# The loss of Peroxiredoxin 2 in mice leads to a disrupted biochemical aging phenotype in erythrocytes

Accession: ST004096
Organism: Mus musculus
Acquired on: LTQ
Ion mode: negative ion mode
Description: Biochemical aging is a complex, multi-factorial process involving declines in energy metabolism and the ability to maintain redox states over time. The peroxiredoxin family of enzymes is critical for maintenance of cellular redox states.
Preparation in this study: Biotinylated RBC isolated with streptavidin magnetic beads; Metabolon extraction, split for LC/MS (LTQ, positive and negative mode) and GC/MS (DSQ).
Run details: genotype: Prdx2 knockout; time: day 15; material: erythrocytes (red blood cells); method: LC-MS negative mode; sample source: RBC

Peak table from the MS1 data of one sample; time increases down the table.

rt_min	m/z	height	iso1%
6.13	460.6	8.0e3	-
6.13	886.3	7.5e3	-
6.13	296.5	7.4e3	-
6.13	681.5	6.5e3	-
6.13	294.3	6.5e3	-
6.13	690.9	6.3e3	-
6.13	428.6	5.8e3	-
6.13	809.7	5.6e3	-
6.13	637.7	4.9e3	-
6.13	479.4	4.2e3	-
6.13	534.4	3.8e3	-
6.13	703.9	3.0e3	-
6.14	774.6	9.1e3	-
6.14	663.8	9.0e3	-
6.14	635.7	8.7e3	-
6.14	890.3	7.4e3	-
6.14	821.8	6.7e3	-
6.14	661.7	6.4e3	-
6.14	679.9	6.4e3	-
6.14	610.7	5.8e3	-
6.14	421.3	5.3e3	-
6.14	864.7	5.3e3	-
6.14	708.0	4.9e3	-
6.14	578.4	4.4e3	-
6.14	314.8	4.2e3	-
6.14	363.3	3.6e3	-
6.14	811.7	3.0e3	-
6.14	508.2	2.6e3	-
6.14	476.6	7.3e3	-
6.14	878.7	5.6e3	-
6.14	721.7	4.2e3	-
6.14	378.4	4.1e3	-
6.14	555.6	3.2e3	-
6.14	290.3	2.6e3	-
6.15	327.4	9.2e3	-
6.15	399.8	8.2e3	-
6.15	689.5	6.2e3	-
6.15	425.3	6.0e3	-
6.15	379.2	5.3e3	-
6.15	491.3	5.0e3	-
